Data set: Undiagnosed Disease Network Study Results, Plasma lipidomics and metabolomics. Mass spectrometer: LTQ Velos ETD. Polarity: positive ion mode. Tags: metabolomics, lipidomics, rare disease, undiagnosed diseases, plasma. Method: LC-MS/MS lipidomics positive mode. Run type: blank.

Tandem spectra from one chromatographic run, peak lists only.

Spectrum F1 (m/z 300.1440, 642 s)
142.1775	7
195.1203	11
200.0194	7
240.9729	17
256.0915	6
257.1215	7
258.1423	16
259.1354	7
282.3527	34
283.1488	100

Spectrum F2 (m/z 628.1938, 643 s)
102.0908	89
123.1168	39
133.0862	96
244.1543	100
318.8482	39
328.8323	50
343.8198	30
385.2708	60
610.4204	78
624.8002	29

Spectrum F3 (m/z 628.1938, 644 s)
222.9679	36
355.0983	31
371.1066	100
415.1318	37
444.9548	67
543.0275	35
593.1732	54
609.5461	44
610.5373	46
611.3438	58

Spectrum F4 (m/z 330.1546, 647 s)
185.9223	42
207.0196	100
255.9412	11
258.1183	9
268.2121	29
269.2068	18
271.0181	13
272.1329	18
312.2677	15
313.1975	21

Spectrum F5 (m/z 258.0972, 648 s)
132.0717	6
153.1566	8
190.0644	10
196.1648	6
197.8770	7
199.0963	9
222.1198	8
223.0862	21
240.0678	81
241.0915	100

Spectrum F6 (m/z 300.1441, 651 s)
138.9992	12
167.8388	16
200.1237	12
212.0641	25
254.1935	20
258.0710	15
258.8808	29
272.1009	20
282.0910	75
283.0742	100

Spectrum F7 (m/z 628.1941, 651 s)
102.0912	66
133.0857	90
184.1687	30
244.1537	100
326.2316	49
328.8303	35
371.1627	30
385.2715	62
582.3898	44
610.4149	46

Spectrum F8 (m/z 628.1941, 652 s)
223.0500	28
355.0866	43
371.1136	100
415.2830	40
445.1521	55
543.2128	30
593.2484	29
609.7505	39
610.5562	60
611.4781	57

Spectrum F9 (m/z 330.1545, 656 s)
186.0669	30
187.1245	8
207.0878	100
268.2358	25
269.2358	23
270.2414	11
272.2504	16
284.3193	8
312.2958	13
313.1576	27

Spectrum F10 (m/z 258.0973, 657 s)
88.0123	6
157.0028	6
168.1804	6
198.0606	9
198.9776	17
200.1511	15
215.2084	7
222.0942	8
240.2433	93
241.1055	100

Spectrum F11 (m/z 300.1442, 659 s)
146.0006	14
168.0202	19
240.2363	12
253.2654	10
254.2062	16
264.2105	15
265.2045	12
268.2435	14
282.1749	39
283.0372	100

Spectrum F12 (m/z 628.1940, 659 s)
102.0912	86
133.0860	91
244.1547	100
300.8335	42
326.2327	39
328.8337	54
385.2695	42
507.0778	45
582.3842	37
610.4162	50

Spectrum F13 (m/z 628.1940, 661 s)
223.1047	51
355.2273	31
371.1424	87
415.3149	46
445.2175	48
570.3796	34
593.2364	39
609.4062	19
610.4490	100
611.4143	62

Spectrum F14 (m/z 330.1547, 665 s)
145.1788	9
185.9955	26
207.0662	100
253.2596	7
268.2123	23
269.2478	10
270.1294	10
272.1784	6
312.2364	16
313.2245	23

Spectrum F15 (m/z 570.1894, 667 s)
371.1709	16
372.1877	7
373.1339	27
505.1082	4
520.3702	10
521.1145	100
521.7632	4
551.4744	3
552.5972	3
553.4238	16

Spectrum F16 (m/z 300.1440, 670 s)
98.0949	7
152.0146	10
170.1555	18
216.0882	7
227.8925	12
240.1210	32
256.2071	12
268.2939	11
282.2607	100
283.1934	60

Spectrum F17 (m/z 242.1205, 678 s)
137.0918	11
169.2163	16
182.2160	38
185.0353	21
196.2284	12
196.9537	13
200.1443	23
200.9497	18
224.2802	100
225.2307	31

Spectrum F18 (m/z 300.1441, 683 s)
151.1873	17
154.1763	13
186.8362	12
197.1618	10
214.1668	13
240.1513	12
254.1833	15
272.1226	27
282.0278	100
283.1774	83

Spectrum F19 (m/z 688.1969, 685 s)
355.0876	37
429.1122	100
445.1638	25
503.3220	42
603.0732	28
628.3269	14
651.2215	18
669.5668	24
670.7003	41
671.4613	55

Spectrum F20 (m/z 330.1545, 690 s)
145.0627	10
186.0143	27
207.0543	100
268.2950	30
269.1157	9
270.1701	7
271.0197	7
272.1535	16
313.1044	32
330.1505	20

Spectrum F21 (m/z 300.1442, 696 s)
171.0338	13
179.0911	27
204.9423	11
222.8493	12
240.0192	16
241.1591	20
254.0642	14
272.2745	10
282.3161	57
283.1923	100

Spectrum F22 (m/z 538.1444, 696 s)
128.9179	44
140.8936	43
147.0653	44
188.1857	45
283.2610	65
299.0644	62
417.0358	100
434.9544	48
486.3523	42
510.3466	47

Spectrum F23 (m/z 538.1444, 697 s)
281.0347	11
453.0353	14
477.3414	12
478.2408	17
497.1892	11
502.4151	13
505.1256	22
519.3519	22
520.5079	86
521.1965	100

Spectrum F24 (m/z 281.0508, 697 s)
123.0146	15
150.0424	10
168.9073	9
205.1440	17
205.9901	20
207.0831	37
221.1778	15
235.2159	14
245.2251	23
263.2009	100

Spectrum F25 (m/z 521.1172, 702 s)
223.0191	33
280.9868	71
297.0615	21
298.9934	26
357.0481	11
461.2572	17
462.9073	9
502.5016	65
503.3519	100
504.2032	32

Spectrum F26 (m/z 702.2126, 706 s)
149.0448	12
223.0639	28
225.0423	9
266.9982	13
281.0514	23
285.0097	25
299.0616	19
341.0173	34
355.0702	100
359.0293	23

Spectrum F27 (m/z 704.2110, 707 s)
355.0941	28
371.0848	34
373.0446	32
429.1492	31
430.1641	27
431.0675	87
445.1182	41
446.1348	25
447.1155	98
669.0309	100

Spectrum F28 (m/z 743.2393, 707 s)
369.3430	28
381.1100	32
532.1995	25
533.4641	39
557.3848	49
657.9890	51
685.3773	40
697.9609	49
714.7043	33
725.5656	100

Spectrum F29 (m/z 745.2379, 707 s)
375.1111	20
586.5313	18
647.0827	17
660.0974	17
677.4838	21
685.4769	26
687.2681	44
716.3425	19
727.6786	100
728.6195	37

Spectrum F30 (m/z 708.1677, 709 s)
433.0368	56
435.1215	33
672.8461	100

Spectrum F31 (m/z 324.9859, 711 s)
133.0124	13
154.9936	15
194.9570	8
247.2753	6
254.1895	13
266.9480	7
279.1681	9
306.1024	8
307.1743	100
308.3776	8

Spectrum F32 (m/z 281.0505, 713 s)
206.1569	16
207.2211	100
210.1951	25
221.2240	16
223.0446	16
245.2640	60
254.9604	18
263.0966	81
265.1754	19
267.2139	30

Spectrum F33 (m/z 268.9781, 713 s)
141.9725	1
209.9445	1
229.9234	4
239.9193	3
268.9788	100

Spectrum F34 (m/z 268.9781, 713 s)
111.1225	19
123.1014	32
137.0786	9
152.9055	12
167.0279	16
208.9827	63
223.0999	55
233.2614	82
251.1392	100
252.1915	13

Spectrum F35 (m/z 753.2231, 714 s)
342.9967	45
355.1428	45
371.0225	32
429.1243	35
667.9666	76
692.2352	42
693.2186	67
734.6099	100
735.2581	90
736.9955	24

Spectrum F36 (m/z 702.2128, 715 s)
149.0451	15
223.0636	30
266.9988	9
281.0513	31
285.0097	26
299.0610	18
341.0167	39
355.0699	100
359.0294	28
429.0933	9

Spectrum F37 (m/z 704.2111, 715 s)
357.0127	44
371.0733	34
373.0571	34
428.9579	44
431.0598	93
445.0319	39
446.0736	44
447.0836	100
668.4464	32
669.0885	82

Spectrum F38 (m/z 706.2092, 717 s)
225.1592	21
357.0585	22
373.1577	28
431.1172	18
433.0607	36
446.3481	22
447.0513	44
448.1676	21
449.1137	63
671.0862	100

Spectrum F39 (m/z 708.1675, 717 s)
707.1687	91
707.4216	1
707.4678	1
707.6996	1
707.8239	1
707.8647	1
708.1697	100

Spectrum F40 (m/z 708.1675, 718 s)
357.1273	38
375.1391	54
433.0186	99
435.1348	30
448.0841	72
449.0990	54
523.1089	39
671.7761	41
672.9788	100
690.8132	42

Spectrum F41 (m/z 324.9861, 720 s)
132.8466	15
153.0909	14
209.0254	31
265.0934	15
266.1369	37
267.2282	29
279.1899	19
283.1907	40
293.8250	13
307.3105	100

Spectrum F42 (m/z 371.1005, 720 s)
91.0573	2
129.0543	4
149.0451	5
266.9989	47
268.9785	3
281.0509	10
285.0097	100
299.0612	6
339.0379	4
355.0698	83

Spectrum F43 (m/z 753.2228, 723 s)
602.5389	25
616.8070	30
617.5782	28
668.0492	71
668.9469	39
687.7307	32
690.1661	27
694.9285	34
734.6281	42
735.6621	100

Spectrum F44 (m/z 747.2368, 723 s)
315.2590	22
357.1798	23
547.4285	28
626.0811	19
641.6569	21
662.1722	42
687.7061	23
728.6744	79
729.6468	100
730.5461	46

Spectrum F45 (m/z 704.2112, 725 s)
296.9978	21
371.1812	32
373.1154	37
429.1383	20
430.0570	23
431.0627	51
445.1830	39
446.1898	35
447.1042	71
669.0783	100

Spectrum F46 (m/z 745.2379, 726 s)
517.3607	13
518.0880	11
584.8419	9
653.5413	9
660.1852	24
680.4383	10
685.7226	28
709.2888	22
727.3796	100
728.6710	32

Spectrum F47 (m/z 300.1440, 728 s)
136.8755	31
158.1773	20
245.2568	21
254.3025	27
257.0826	26
258.7881	22
272.3157	25
282.3189	93
283.2197	100
284.3059	23

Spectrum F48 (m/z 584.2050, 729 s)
371.1080	16
372.2616	4
373.2196	10
498.9690	11
521.0022	100
522.5045	4
538.4436	6
565.7354	7
566.5237	8
567.4253	26

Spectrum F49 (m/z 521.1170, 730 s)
149.0448	21
207.0329	15
223.0636	98
225.0439	40
281.0515	100
299.0617	58
341.0219	10
357.1493	12
400.9778	9
415.0391	18

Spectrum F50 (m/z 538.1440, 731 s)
97.0379	89
127.1141	86
134.0340	100
235.9234	78
265.0233	82
307.2109	88
308.7605	78
414.3647	81
420.4190	94
434.4420	91

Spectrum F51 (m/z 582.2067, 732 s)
371.1624	19
497.2197	5
503.1130	7
519.0306	100
521.4109	5
538.0595	4
563.5247	8
564.3550	7
565.2866	16
566.0840	10

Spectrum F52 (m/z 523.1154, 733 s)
223.1179	33
224.0607	19
225.0388	33
280.9890	65
281.9792	23
282.9805	86
297.0289	22
299.0052	45
300.9528	35
504.9770	100

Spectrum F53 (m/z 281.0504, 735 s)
123.1505	17
151.1081	21
205.1303	23
206.1470	38
207.1363	51
221.1951	24
235.2341	18
245.2367	19
263.1502	100
264.1356	16

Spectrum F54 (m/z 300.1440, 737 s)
114.0204	17
127.9735	11
180.1143	11
198.1777	11
210.0906	15
241.2751	11
252.2134	8
256.1724	11
283.0964	100
284.1367	7

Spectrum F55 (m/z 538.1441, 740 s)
126.9347	75
149.0447	97
191.2110	69
201.1211	72
210.0148	69
214.0645	69
273.9697	79
315.0987	69
379.9220	100
489.9142	72

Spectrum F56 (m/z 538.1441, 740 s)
282.2089	4
453.2098	5
477.2175	4
478.3172	15
479.2879	4
502.3516	5
505.1469	5
519.5701	13
521.0607	100
526.6965	4

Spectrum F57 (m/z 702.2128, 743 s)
222.9930	20
355.0512	44
371.0704	54
429.0904	80
445.0994	100
503.2517	23
667.0404	68
683.6434	21
684.5505	17
685.4515	47

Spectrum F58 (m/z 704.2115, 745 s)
357.1419	33
370.9562	34
430.9904	32
445.1215	32
447.1003	70
619.0109	27
669.1070	100
685.5535	43
686.4795	88
687.3702	50

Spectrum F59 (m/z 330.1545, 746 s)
186.1049	30
207.0564	100
255.1355	6
267.1705	6
268.2467	19
269.2894	12
272.3154	17
295.2599	9
312.2082	10
313.1257	27

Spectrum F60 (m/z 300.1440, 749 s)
168.0354	15
216.0184	13
242.0994	18
245.1006	27
263.7846	19
265.1889	32
268.2389	21
272.1718	15
282.2297	83
283.2341	100
